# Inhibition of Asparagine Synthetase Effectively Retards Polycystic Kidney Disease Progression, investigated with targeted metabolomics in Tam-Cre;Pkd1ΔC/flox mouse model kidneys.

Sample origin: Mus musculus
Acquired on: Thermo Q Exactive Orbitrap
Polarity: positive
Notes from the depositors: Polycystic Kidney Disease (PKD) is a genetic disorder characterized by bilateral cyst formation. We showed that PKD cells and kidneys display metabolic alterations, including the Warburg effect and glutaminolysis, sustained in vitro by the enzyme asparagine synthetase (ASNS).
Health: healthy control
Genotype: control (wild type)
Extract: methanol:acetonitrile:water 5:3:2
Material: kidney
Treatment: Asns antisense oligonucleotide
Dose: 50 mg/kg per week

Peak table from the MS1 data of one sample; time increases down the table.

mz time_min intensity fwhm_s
246.953 0.87 2.9e5 2
334.043 0.87 2.6e5 2
166.072 0.87 1.8e5 2
348.955 0.87 1.7e5 5
204.087 0.87 1.4e5 13
222.112 0.87 1.2e5 6
220.129 0.87 9.2e4 2
169.061 0.87 8.9e4 3
438.981 0.88 2.2e6 1
202.119 0.88 1.5e6 1
137.046 0.88 1.1e6 1
210.061 0.88 1.0e6 2
153.041 0.88 7.6e5 1
242.982 0.88 7.2e5 3
204.134 0.88 6.9e5 1
271.140 0.88 6.5e5 1
333.570 0.88 5.9e5 2
285.985 0.88 4.6e5 2
437.973 0.88 4.1e5 1
371.604 0.88 3.8e5 1
305.128 0.88 3.5e5 1
613.159 0.88 3.4e5 1
248.149 0.88 3.0e5 1
229.155 0.88 2.9e5 2
176.055 0.88 2.7e5 1
208.064 0.88 2.5e5 2
175.024 0.88 2.5e5 1
233.113 0.88 2.4e5 1
349.118 0.88 2.4e5 1
157.013 0.88 2.4e5 2
114.055 0.88 2.4e5 2
230.990 0.88 2.4e5 2
162.076 0.88 2.3e5 2
335.977 0.88 2.1e5 1
291.976 0.88 2.1e5 2
212.008 0.88 2.0e5 1
147.029 0.88 1.9e5 2
193.034 0.88 1.9e5 1
113.035 0.88 1.9e5 2
158.118 0.88 1.8e5 2
666.132 0.88 1.8e5 2
165.007 0.88 1.7e5 1
285.102 0.88 1.7e5 1
436.985 0.88 1.6e5 1
206.048 0.88 1.6e5 1
437.134 0.88 1.5e5 1
290.978 0.88 1.5e5 2
241.155 0.88 1.5e5 2
160.108 0.88 1.5e5 1
204.032 0.88 1.4e5 1
160.133 0.88 1.4e5 1
145.513 0.88 1.4e5 1
456.543 0.88 1.4e5 1
218.113 0.88 1.4e5 1
292.959 0.88 1.3e5 2
186.022 0.88 1.3e5 1
450.987 0.88 1.3e5 1
245.077 0.88 1.2e5 1
290.135 0.88 1.2e5 1
232.027 0.88 1.2e5 2
139.050 0.88 1.1e5 2
201.087 0.88 1.1e5 1
269.969 0.88 1.1e5 2
139.003 0.88 1.1e5 2
272.020 0.88 1.1e5 2
256.103 0.88 1.1e5 3
198.037 0.88 1.0e5 1
158.045 0.88 1.0e5 1
261.144 0.88 1.0e5 1
224.059 0.88 1.0e5 2
230.965 0.88 9.5e4 4
219.966 0.88 9.5e4 3
342.967 0.88 9.3e4 1
328.983 0.88 8.9e4 2
157.021 0.88 8.9e4 2
284.099 0.88 8.7e4 2
275.160 0.88 8.6e4 1
144.494 0.88 8.5e4 1
130.050 0.88 7.9e5 2
165.055 0.88 5.3e5 1
267.134 0.88 4.6e5 1
190.071 0.88 2.8e5 2
205.064 0.88 2.5e5 2
269.088 0.88 1.8e5 3
304.103 0.88 1.6e5 1
143.034 0.88 1.6e5 69
360.529 0.88 1.5e5 2
229.118 0.88 1.3e5 2
264.054 0.88 1.3e5 4
322.107 0.88 1.2e5 2
212.053 0.88 1.2e5 2
297.144 0.88 1.1e5 1
136.076 0.88 1.1e5 1
174.124 0.88 1.1e5 1
133.515 0.88 1.1e5 1
203.103 0.88 9.4e4 2
140.987 0.88 9.0e4 5
261.058 0.89 2.1e5 4
90.507 0.90 4.0e5 5
249.054 0.90 1.0e5 11
172.977 0.91 1.5e6 15
662.008 0.91 8.9e4 11
214.004 0.91 8.6e4 8
170.982 0.91 8.4e4 14
119.029 0.92 9.2e4 2
213.980 0.92 5.4e5 8
405.009 0.92 1.8e5 11
86.097 0.93 7.1e5 7
255.006 0.93 1.3e5 8
218.959 0.94 1.2e5 8
231.990 0.94 1.0e5 9
176.038 0.97 1.1e5 8
97.515 0.97 1.3e6 15
118.086 0.97 5.0e5 21
90.507 0.98 4.3e5 5
225.980 0.98 2.0e5 10
119.029 0.98 8.9e4 2
147.044 0.98 1.5e5 2
146.165 0.98 1.0e5 2
292.202 0.99 1.9e5 2
121.065 1.00 3.6e5 22
158.961 1.00 1.1e6 5
184.986 1.02 4.9e5 15
173.078 1.03 8.5e4 8
464.081 1.04 2.6e5 3
162.058 1.04 1.7e5 8
115.964 1.04 2.1e5 11
206.045 1.04 8.4e4 20
218.139 1.05 6.3e5 4
113.528 1.05 1.1e5 53
262.165 1.06 8.7e4 4
158.961 1.06 1.5e6 3
153.066 1.06 4.2e5 9
184.060 1.06 1.7e5 9
175.048 1.06 8.8e4 4
99.513 1.07 2.3e6 1
91.006 1.07 1.6e5 50
232.980 1.07 1.1e5 6
143.959 1.07 1.0e5 14
118.528 1.07 8.8e5 18
107.020 1.07 1.7e5 17
87.004 1.08 1.0e6 26
100.011 1.08 6.7e5 4
217.118 1.08 1.3e5 8
88.509 1.09 7.5e5 16
68.993 1.09 5.0e5 20
115.964 1.09 2.4e5 4
101.096 1.09 1.3e5 52
186.956 1.10 5.5e5 10
101.509 1.10 1.7e5 55
97.515 1.10 1.4e6 8
298.115 1.10 8.8e4 6
215.048 1.11 3.9e5 9
100.012 1.12 6.1e5 2
90.507 1.12 4.8e5 3
70.013 1.12 1.3e5 32
119.086 1.13 5.3e5 27
77.999 1.13 8.0e5 27
112.018 1.14 7.2e5 3
115.964 1.14 2.4e5 3
111.020 1.15 1.8e6 25
100.510 1.15 1.1e6 23
90.009 1.15 8.2e5 58
184.986 1.15 5.9e5 13
158.003 1.15 4.6e5 18
109.023 1.15 4.2e5 18
112.018 1.15 6.7e5 1
99.513 1.16 2.3e6 1
99.011 1.16 2.2e5 55
100.011 1.17 6.7e5 12
158.961 1.17 2.0e6 8
130.008 1.17 9.3e4 46
119.029 1.18 9.2e4 2
112.528 1.18 7.9e5 71
112.018 1.18 7.3e5 1
98.016 1.18 1.0e5 26
118.528 1.19 9.4e5 7
82.537 1.19 4.4e5 57
73.532 1.19 9.9e4 29
97.515 1.19 1.3e6 15
115.964 1.19 2.5e5 4
108.518 1.19 1.2e5 26
99.014 1.20 1.5e6 60
90.507 1.20 4.5e5 2
112.018 1.21 7.0e5 5
158.003 1.21 4.7e5 3
158.961 1.21 2.1e6 2
176.972 1.21 3.7e5 17
88.509 1.22 7.1e5 7
143.959 1.22 9.7e4 2
166.086 1.22 1.5e6 7
99.013 1.22 5.0e5 55
176.013 1.22 1.1e5 43
81.521 1.23 4.2e5 53
115.964 1.23 2.2e5 2
99.513 1.23 2.4e6 1
166.086 1.25 1.5e6 5
119.086 1.25 4.9e5 9
119.029 1.27 1.0e5 6
184.986 1.27 5.4e5 2
158.961 1.28 2.1e6 5
115.964 1.28 2.3e5 3
88.509 1.29 7.0e5 6
154.967 1.29 1.1e5 50
113.029 1.30 8.4e4 3
68.993 1.30 4.6e5 4
90.005 1.30 1.4e5 6
282.910 1.30 1.0e5 55
159.969 1.30 1.8e6 54
90.526 1.30 1.1e6 4
184.986 1.30 5.8e5 4
90.507 1.30 4.8e5 1
139.963 1.30 2.8e5 56
307.059 1.30 2.6e5 20
172.097 1.30 1.2e5 25
143.959 1.30 9.3e4 2
119.029 1.31 1.0e5 3
87.004 1.31 1.1e6 30
172.956 1.31 5.0e5 31
90.507 1.31 4.1e5 2
79.018 1.32 1.8e5 41
87.081 1.32 2.1e5 48
119.528 1.33 1.2e5 48
143.959 1.33 9.5e4 2
77.999 1.34 8.8e5 42
112.018 1.34 6.4e5 2
115.964 1.34 2.6e5 5
297.082 1.34 1.6e5 51
118.528 1.35 8.6e5 8
142.962 1.35 1.5e5 55
426.218 1.35 1.2e5 57
184.986 1.35 5.4e5 3
158.003 1.35 4.5e5 3
99.044 1.35 9.0e4 54
90.526 1.36 9.1e5 4
113.030 1.37 8.3e4 5
158.961 1.38 2.3e6 5
68.993 1.38 4.2e5 12
223.064 1.38 1.0e5 49
143.959 1.38 8.7e4 2
90.526 1.39 9.1e5 16
234.947 1.39 1.7e5 35
125.986 1.39 1.3e5 48
304.892 1.39 1.3e5 42
157.974 1.39 1.2e5 56
200.000 1.39 1.4e5 59
101.012 1.40 9.3e4 7
120.081 1.40 2.7e5 17
166.086 1.41 1.9e6 6
99.513 1.42 2.2e6 1
158.003 1.42 4.8e5 3
143.040 1.42 8.8e4 42
184.986 1.43 5.7e5 4
236.939 1.43 9.7e4 33
425.215 1.43 5.4e5 54
115.964 1.43 2.1e5 1
167.090 1.43 1.9e5 18
328.915 1.43 8.4e4 25
158.961 1.44 2.3e6 2
131.974 1.44 9.2e5 59
287.889 1.44 2.9e5 42
98.014 1.44 1.3e5 1
283.263 1.44 1.1e5 68
143.959 1.44 9.5e4 5
99.513 1.44 2.3e6 1
90.507 1.44 4.3e5 2
121.065 1.45 3.8e5 34
119.086 1.45 5.2e5 11
100.510 1.46 9.2e5 1
158.003 1.46 4.3e5 7
108.518 1.47 1.3e5 35
276.897 1.49 1.4e5 42
119.029 1.49 8.7e4 4
115.039 1.50 1.1e5 58
100.011 1.50 5.6e5 5
115.964 1.50 2.3e5 4
112.520 1.50 8.8e4 5
184.986 1.51 5.4e5 13
118.528 1.51 8.7e5 11
176.972 1.51 4.6e5 16
112.018 1.52 5.3e5 2
90.507 1.52 4.7e5 7
99.056 1.53 8.4e4 54
68.993 1.54 4.5e5 2
188.000 1.54 1.0e5 55
99.513 1.55 2.0e6 1
68.993 1.56 3.9e5 1
158.003 1.57 3.4e5 7
146.081 1.57 1.2e5 18
100.014 1.57 1.6e5 16
119.029 1.57 9.0e4 3
68.993 1.58 3.3e5 3
143.959 1.58 1.0e5 15
176.972 1.59 4.5e5 4
130.967 1.59 2.4e5 45
114.972 1.59 1.8e5 43
171.993 1.59 3.8e5 46
148.977 1.60 2.3e5 43
441.189 1.60 9.7e4 52
156.966 1.61 1.5e5 43
90.507 1.61 4.3e5 3
99.512 1.62 2.2e6 2
292.376 1.64 1.1e5 21
99.512 1.65 2.3e6 8
90.507 1.65 4.5e5 5
90.526 1.65 6.9e5 3
158.961 1.66 2.4e6 1
176.972 1.66 5.2e5 10
200.972 1.67 2.9e5 54
118.528 1.68 7.1e5 5
100.510 1.70 8.9e5 18
194.118 1.70 2.3e5 2
204.967 1.70 1.1e5 29
297.145 1.70 4.3e5 2
217.105 1.70 1.6e5 3
186.956 1.70 9.6e5 38
158.027 1.70 1.1e5 8
220.118 1.71 6.6e5 2
497.116 1.71 1.9e5 1
118.086 1.72 4.3e5 42
247.167 1.72 3.1e5 1
384.115 1.72 2.9e5 1
207.065 1.72 1.2e5 1
158.036 1.72 1.1e5 2
303.884 1.72 2.4e5 31
178.123 1.72 1.8e5 2
128.107 1.72 1.3e5 3
344.582 1.72 1.2e5 2
173.078 1.72 9.3e4 2
394.164 1.73 1.8e5 1
371.541 1.73 1.0e5 1
184.058 1.73 8.8e4 3
248.095 1.73 2.3e5 1
243.183 1.73 1.9e5 1
376.124 1.74 5.0e5 1
199.988 1.74 3.8e5 41
165.055 1.74 3.3e5 1
413.017 1.74 2.2e5 1
183.065 1.74 2.2e5 1
454.043 1.74 2.2e5 1
359.097 1.74 1.9e5 1
256.850 1.74 1.3e5 1
381.079 1.74 1.3e5 1
178.053 1.74 1.0e5 2
243.134 1.74 1.1e5 1
232.154 1.75 2.1e6 1
709.935 1.75 5.4e5 1
828.090 1.75 5.3e5 1
710.221 1.75 4.9e5 1
382.077 1.75 4.5e5 1
827.923 1.75 4.5e5 1
709.792 1.75 3.5e5 1
217.105 1.75 3.4e5 1
828.424 1.75 3.3e5 1
195.123 1.75 3.0e5 1
710.365 1.75 2.3e5 1
621.319 1.75 1.9e5 1
709.648 1.75 1.8e5 1
621.444 1.75 1.6e5 1
621.194 1.75 1.4e5 1
318.166 1.75 1.0e5 2
279.083 1.75 1.0e5 1
273.145 1.75 1.0e5 1
311.160 1.75 1.2e6 1
710.078 1.75 5.0e5 1
460.727 1.75 4.3e5 1
681.069 1.75 3.2e5 1
680.926 1.75 2.8e5 1
681.213 1.75 2.6e5 1
794.246 1.75 2.1e5 1
794.413 1.75 2.1e5 1
275.889 1.75 1.3e5 22
215.091 1.75 1.0e5 4
706.226 1.75 9.7e4 2
663.627 1.75 1.6e6 1
229.155 1.75 7.2e5 1
442.082 1.75 2.7e5 1
247.129 1.75 1.9e5 2
314.092 1.75 1.9e5 2
662.620 1.75 1.9e5 2
299.094 1.75 1.8e5 1
442.754 1.75 1.4e5 1
681.356 1.75 1.4e5 1
691.088 1.75 1.1e5 1
256.175 1.76 2.3e6 1
284.207 1.76 8.6e5 1
299.161 1.76 7.4e5 1
284.155 1.76 4.8e5 1
304.150 1.76 3.2e5 1
277.105 1.76 2.1e5 1
94.045 1.76 1.8e5 13
196.060 1.76 1.7e5 2
295.165 1.76 1.4e5 2
176.074 1.76 8.9e5 1
275.110 1.76 4.8e5 1
290.160 1.76 3.5e5 1
253.128 1.76 3.1e5 1
270.155 1.76 2.1e5 1
159.092 1.76 1.4e5 1
237.123 1.76 1.2e5 1
